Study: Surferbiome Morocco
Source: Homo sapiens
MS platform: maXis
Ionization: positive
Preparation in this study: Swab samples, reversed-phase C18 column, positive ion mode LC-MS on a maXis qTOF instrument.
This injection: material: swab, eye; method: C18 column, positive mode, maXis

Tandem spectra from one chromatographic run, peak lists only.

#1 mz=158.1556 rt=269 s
141.0950:999 158.1580:585 117.0225:577 97.9732:536 123.0790:487 141.9188:439 121.1022:357 141.9614:349 102.1104:284 98.0696:268 125.0095:162

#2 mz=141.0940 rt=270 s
97.0663:999 122.0601:441 95.0848:423 113.9592:333 116.9688:207

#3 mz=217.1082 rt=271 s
217.1055:999 197.0165:990 204.0754:754 207.0708:659 186.0486:622 183.1049:603 75.8889:584 215.0253:575 105.0362:556 179.0058:547 177.0235:537 162.0162:500 141.0865:471 189.0922:434 160.9931:415 195.0524:415 106.0485:396 196.9376:368 161.9985:358 106.0342:179 195.7649:179 179.0765:94

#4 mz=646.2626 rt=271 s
337.1057:999 149.0615:841 315.1244:170 316.1310:163 609.3025:137 353.0835:125 391.0926:113 463.9212:109 333.1547:107 409.0628:107 333.0820:106 359.0022:104 303.0873:97 606.0613:92 298.8354:90 628.1431:90 260.0538:88 331.1186:88 209.1153:87 412.8911:83 557.1696:83 254.9535:81

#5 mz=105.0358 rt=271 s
105.0351:999 87.0475:195

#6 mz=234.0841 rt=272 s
234.0811:999 106.0362:406 143.8387:386 149.0585:386 209.1095:380 147.0654:353 215.1982:340 160.9881:333 193.1206:320 205.9567:280 105.0376:246 216.1031:146

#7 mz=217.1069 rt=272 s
217.1080:999 207.0565:709 105.0367:666 195.0511:623 179.0025:591 215.0274:580 160.9939:478 180.8845:419 149.1119:381 204.0583:317 81.0349:311 106.0383:247 183.0995:242 197.8648:220 197.0101:140 100.9927:91

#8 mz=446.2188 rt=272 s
132.1027:999 444.3224:504 199.0297:350 315.1158:345 267.0584:295 401.1053:291 149.0585:277 291.0896:277 261.0421:259 444.0961:236 212.8369:232 256.0529:232 132.1221:227 271.0571:209 442.1838:209 431.8866:204 345.1872:200 389.0589:195 409.3282:186 428.1150:186 347.9478:173 268.7255:168

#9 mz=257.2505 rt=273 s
257.2513:999 239.1481:550 89.0753:511 197.0104:472 139.1164:457 222.8974:457 168.1458:434 219.2503:434 152.1519:426 179.1832:426 123.1167:418 195.0760:418 107.0870:403 109.1020:403 186.0082:387 202.1182:380 219.2150:380 245.0664:380 127.0762:325 171.0945:325 239.1988:325 149.0951:318

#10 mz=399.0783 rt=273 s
399.0738:999 337.1146:779 338.1063:752 397.0278:550 139.1151:532 368.0226:532 371.1293:532 163.0784:486 149.0636:449 270.0537:449 215.0032:440 263.0536:440 283.1678:440 279.1647:422 359.2363:422 197.0098:404 251.0460:404 260.8274:385 105.0317:358 207.0396:358 203.0660:348 293.1725:348

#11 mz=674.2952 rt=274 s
365.1357:999 337.1093:669 343.1514:522 163.0787:431 338.1004:396 179.0023:355 121.1046:340 360.1825:325 391.0539:325 332.1436:314 149.0613:304 315.1198:284 439.0051:274 280.1720:269 316.1121:269 384.8755:269 616.8859:269 344.1544:264 272.0337:259 461.9332:238 358.0881:233 636.0251:228

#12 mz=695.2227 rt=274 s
353.0829:999 381.1151:535 410.0530:434 334.2044:404 337.1149:392 571.1408:387 615.0605:387 382.1195:380 457.0076:363 226.0065:333 328.0409:321 491.1242:321 588.0188:309 376.0587:303 228.2383:297 283.1544:291 345.9711:280 417.1924:274 409.0674:262 604.1845:262 401.9942:250 460.3794:250

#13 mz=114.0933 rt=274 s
114.0942:999 87.9458:108 106.9349:106

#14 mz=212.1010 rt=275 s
149.0618:999 105.0347:517 107.0439:122 148.9715:121 183.0677:115 136.0886:113 177.0160:113 194.1306:112 123.0440:103 106.0385:99 153.0950:95 175.1169:95 151.0751:94 209.0640:90 150.0652:88 170.0899:86 179.0023:85 195.0651:85 125.9874:83 148.8745:83 195.1401:79 172.9901:76

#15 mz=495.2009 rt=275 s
338.1080:999 338.1336:754 337.1035:736 408.0673:605 419.0258:570 459.1565:552 456.0524:535 241.0997:517 425.1311:517 358.9804:491 219.1092:464 365.1532:447 474.0426:447 356.9833:438 199.0722:430 391.0935:430 169.1217:421 241.0410:412 160.9910:394 267.0538:386 321.0297:386 345.0699:386

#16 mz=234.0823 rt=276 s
105.0332:999 234.0839:990 197.0914:589 201.0205:580 231.0549:517 171.8807:491 149.1025:482 119.0094:473 164.9649:455 218.1187:348 101.0608:339 217.1070:303 221.1086:303 129.1146:241 228.9657:214

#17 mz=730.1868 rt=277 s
434.0786:999 435.0851:520 416.0669:502 407.0547:441 337.1076:325 190.0587:283 132.9302:279 291.0628:279 728.2172:274 415.9065:265 348.2341:260 276.1672:256 160.9960:251 690.0395:242 551.0364:237 366.8149:232 469.0742:232 170.9906:223 469.9657:223 328.2103:214 392.0531:209 93.0740:205

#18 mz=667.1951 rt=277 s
353.0779:999 337.1095:503 354.0838:479 351.1162:281 290.9983:268 176.9762:264 185.1390:260 142.9510:235 656.3580:235 355.0808:219 607.3010:215 338.1121:210 355.2838:210 464.0590:210 525.0925:210 576.7411:210 238.8885:206 325.0739:206 331.2349:206 176.0282:198 332.6945:194 350.2288:194

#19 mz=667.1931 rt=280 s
353.0808:999 354.0755:323 337.1113:245 447.0924:235 229.0376:211 289.1698:211 369.1022:211 365.1412:207 339.2964:200 642.4324:197 362.1315:194 608.0502:190 386.0421:187 524.0130:187 609.3253:184 353.4088:177 614.5573:177 609.2910:173 125.0674:170 665.2535:170 351.1143:166 219.1501:163

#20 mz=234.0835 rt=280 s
234.0843:999 206.1537:693 224.1305:672 216.8930:520 221.0788:520 178.9942:500 105.0337:469 200.1081:173 193.8701:143 114.8630:61

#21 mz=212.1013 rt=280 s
149.0620:999 105.0367:317 150.0642:220 139.1196:143 177.0951:116 109.1040:104 128.0303:104 151.1750:81 106.0363:68 177.1692:66

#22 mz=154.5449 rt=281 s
95.0848:999 105.0337:932 127.1120:932 109.1048:866 88.9308:799 123.0835:799 109.0791:682 144.0439:583 124.0801:516 125.9671:516 137.0966:366 107.9030:300

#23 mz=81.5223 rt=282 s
79.0184:999

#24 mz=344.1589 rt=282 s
163.0775:999 105.0359:651 240.2342:596 164.0809:317 241.2388:124 135.0814:99 162.9385:90 106.0440:77 207.0708:77 310.1670:77 87.0438:74 123.1165:74 240.2709:74 107.0416:68 123.0415:68 165.1739:68 111.0665:62 139.0773:61 261.0999:60 227.1671:59 129.9536:58 208.9974:54

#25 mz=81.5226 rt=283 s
79.0184:999 79.5192:840

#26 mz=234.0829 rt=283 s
234.0826:999 127.1096:769 223.1018:700 105.0335:690 152.1835:670 106.0423:649 101.0626:629 99.0504:590 177.1689:570 231.9586:550 220.0925:490 191.0900:470 174.1524:460 136.9732:400 122.1062:390 150.9476:380 151.1187:360 163.0298:360

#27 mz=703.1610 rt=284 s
365.1432:999 407.0582:855 337.1082:638 215.1048:434 408.0740:434 439.1167:434 353.0821:421 245.0472:408 203.1053:401 267.0628:401 390.0396:388 389.0470:381 658.2269:375 271.1225:368 349.0386:368 356.9673:368 285.0569:355 427.1570:355 179.0026:335 263.1660:335 388.2515:329 555.3691:322

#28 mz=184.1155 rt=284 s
144.0032:999 97.0655:841 142.9603:767 143.9650:743 159.9732:707 125.9938:670 143.0863:634 180.9888:609 168.0888:573 141.9582:548 97.9692:536 149.1288:500 127.0782:463 153.0184:414 166.1512:317 98.0145:146

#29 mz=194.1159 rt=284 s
135.0467:999 194.1192:657 167.0723:629 149.0948:481 167.0235:453 175.9961:416 105.0356:351 177.0076:333 179.0046:314

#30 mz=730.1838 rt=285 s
434.0729:999 416.0713:953 337.1067:545 582.2861:473 233.0863:421 667.9936:421 518.0821:394 249.0025:375 407.0590:375 709.0803:355 385.9520:348 411.0431:348 488.9584:348 506.0453:348 406.0650:335 407.9900:335 540.0226:335 321.2035:322 461.2704:322 477.0237:322 399.1092:309 703.4279:296

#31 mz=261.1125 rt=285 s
241.9115:999 234.0706:969 195.8121:878 207.1365:848 187.0748:757 227.1251:712 108.0496:651 227.1640:651 123.0878:590 151.1138:454

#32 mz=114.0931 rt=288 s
114.0934:999 94.1046:22

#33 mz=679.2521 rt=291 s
365.1383:999 337.1060:378 366.1419:159 338.1052:105

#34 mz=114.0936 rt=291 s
114.0930:999 81.0350:272 79.9471:195 75.9496:50

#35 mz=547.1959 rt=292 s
337.1070:999 233.0816:206 338.1093:174 339.1185:122 149.0647:63 301.0322:56 528.0757:54 208.1395:53 474.7827:53 99.9786:48 401.1140:43 321.2148:42 545.3257:40 307.1537:38 317.1698:38 295.0509:37 83.0009:35 407.0615:35 256.0151:34 388.1349:34 529.0308:33 234.0984:32

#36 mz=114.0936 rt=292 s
114.0926:999 102.5188:36

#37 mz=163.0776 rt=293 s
163.0788:999 105.0368:523 132.9967:215

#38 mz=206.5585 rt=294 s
195.0521:999 204.0531:929 197.0105:614 143.9964:552 181.0480:508 180.0358:500 179.0020:491 105.0406:473 160.9935:447 160.8069:438 170.9620:350 197.1026:131

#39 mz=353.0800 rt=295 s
353.0833:999 351.2116:801 320.0083:684 329.1329:675 271.0871:630 337.2057:576 313.1995:567 345.2396:567 163.1115:558 322.2488:558 125.0965:513 151.0970:513 281.1445:486 350.9807:486 235.1367:477 279.0353:468 279.1748:468 228.9146:459 225.1199:450 211.0432:441 281.0612:441 109.8425:432

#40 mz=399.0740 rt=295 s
399.0771:999 321.1329:557 371.0922:557 379.0717:534 114.0975:511 337.1077:480 343.2260:465 163.0784:449 338.1883:441 338.1054:433 390.0955:426 343.0971:418 197.0105:395 198.0190:387 215.0150:348 347.2444:333 364.1130:333 339.1138:325 353.2075:325 149.0572:302 269.0454:302 302.0817:302

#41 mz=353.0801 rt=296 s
353.0815:999 250.0864:598 152.9597:492 273.0346:471 230.0679:443 337.0596:359 151.0994:331 248.0880:331 335.2847:331 295.2080:302 285.0744:289 248.9999:260 195.0317:253 132.0813:246 351.1706:246 168.1124:190 210.1921:155 337.1290:98 135.1163:91 336.1443:77

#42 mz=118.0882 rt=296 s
118.0884:999 118.0680:222 118.1220:207 116.9647:193

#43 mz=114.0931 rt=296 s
114.0922:999 102.0122:129 96.0079:125 96.0893:114 85.0269:107 97.0625:81

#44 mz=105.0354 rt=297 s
105.0351:999 90.0177:230

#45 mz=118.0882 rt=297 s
118.0883:999 76.0293:134

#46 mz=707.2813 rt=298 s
365.1373:999 337.1107:366 409.0538:270 366.1361:195 613.2032:162 278.9953:149 385.9955:149 670.5658:147 336.9937:145 457.1265:145 175.1036:136 367.1472:127 392.0331:125 361.2131:120 395.1328:118 391.1874:116 700.9954:116 179.0058:114 206.8937:114 392.1827:110 407.0596:110 469.0652:110

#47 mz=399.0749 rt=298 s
399.0755:999 187.0289:647 283.0841:609 362.9379:609 163.0936:580 312.2047:542 254.9189:514 182.9814:504 160.9959:495 175.9279:495 264.8718:495 179.0022:485 313.1995:485 342.1328:457 365.1794:457 225.0452:428 338.1039:409 215.0235:390 395.1407:371 330.2551:361 267.0893:343 353.9211:343

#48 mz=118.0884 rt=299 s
118.0879:999 95.0170:125 76.9280:96 94.9163:54

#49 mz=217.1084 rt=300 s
217.1067:999 195.0482:489 160.9927:423 143.9724:381 105.0366:377 186.0460:299 215.0235:286 105.0520:278 183.1014:278 204.0510:249 179.0041:232 180.0062:224 100.9928:220 197.0110:199 107.0006:195 123.1210:191 161.9936:162 199.1056:137 108.8820:66

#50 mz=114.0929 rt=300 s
114.0939:999 113.0594:119 113.9673:117 114.0559:109

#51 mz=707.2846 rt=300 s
365.1357:999 366.1398:256 407.0557:232 649.3945:217 409.1479:215 476.5775:212 337.1066:206 434.0629:197 226.1260:188 415.2013:185 241.0809:182 160.9934:176 354.0708:173 275.0319:162 338.1075:162 303.1328:156 666.3723:156 215.1315:153 331.1625:150 288.0658:138 410.0571:135 533.0342:132

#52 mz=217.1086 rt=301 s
105.0352:999 197.0132:628 195.0504:539 217.1075:472 204.0631:295 179.0039:282 160.9883:266 157.0181:253 97.1017:249 97.0684:245 154.1025:223 152.9425:215 186.1655:215 149.0247:211 188.0034:198 157.0430:190 173.1103:190 183.1375:177 185.0064:173 201.1093:173 135.0863:160 165.9825:156

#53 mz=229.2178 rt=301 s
149.0618:999 211.0968:383 105.0404:301 113.0213:278 125.0986:242 126.1056:242 97.1076:228 93.0855:196 109.0626:192 91.0219:169 153.0900:164 183.9774:164 223.1082:146 106.0405:96 150.1626:59

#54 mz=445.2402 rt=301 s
445.2408:999 233.0840:394 132.1034:349 443.3340:287 400.2371:242 443.4017:239 414.1326:228 424.0167:228 263.0214:214 161.0186:211 287.0208:211 427.1496:207 86.1025:204 267.0568:200 442.2681:190 394.0509:183 235.0848:173 247.1057:169 295.1942:169 341.1923:169 234.1531:166 133.1066:159

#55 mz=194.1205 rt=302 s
194.1221:999 97.0312:327 175.1608:288 183.0433:274 160.9984:255 105.0358:245 188.9695:211 109.9633:154 135.0423:96

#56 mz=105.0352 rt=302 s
105.0365:999 99.0268:316 78.0444:294

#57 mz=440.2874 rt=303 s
233.0790:999 87.0454:790 365.2167:438 243.0939:431 337.1063:424 306.9963:405 281.1604:398 199.2427:392 407.0745:392 341.2614:385 438.2632:372 203.1322:359 434.9404:353 395.2941:333 440.2870:333 105.0376:313 418.0405:307 410.1769:294 395.2546:281 247.0146:268 267.0498:268 419.1426:268

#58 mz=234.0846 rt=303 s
141.1148:999 221.0755:973 231.1057:881 97.1034:842 105.0335:802 206.9791:723 199.0969:526 159.1973:500 143.1076:460 216.0270:434 232.2524:368

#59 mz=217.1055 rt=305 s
105.0366:999 106.0402:751 217.1059:477 197.0211:411 175.0901:370 204.0525:370 215.1222:370 186.1433:345 195.0501:325 186.0457:264 215.0260:264 160.9905:243 158.0781:238 198.9622:228 137.1360:213 203.8765:198 181.0876:137 179.0045:122 209.0863:96 195.2172:56

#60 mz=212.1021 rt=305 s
149.0613:999 105.0348:489 190.0663:175 99.0444:152 193.1618:139 128.0750:127 155.1601:118 191.0295:116 151.0721:109 177.0895:107 123.0436:102 88.1208:71 135.9305:71 149.0883:71 170.9615:66

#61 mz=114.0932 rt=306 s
114.0934:999 113.1060:102 114.1153:93 114.0271:81 113.9667:67 114.0568:60

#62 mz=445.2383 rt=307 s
233.0783:999 132.0998:724 445.2407:651 130.1031:376 177.1213:331 139.1124:314 303.0282:314 391.1670:314 163.0856:303 285.0703:303 410.0601:286 427.1177:286 313.2165:281 407.0668:275 113.0718:270 399.0892:270 328.0869:264 301.0349:258 325.2487:258 319.2042:247 269.0219:241 337.1025:230

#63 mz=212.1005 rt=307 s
149.0615:999 105.0363:807 195.1258:168 125.9849:152 159.9758:137 148.9445:128 135.0791:119 150.0650:110 122.9953:100 153.0873:70 157.9333:67
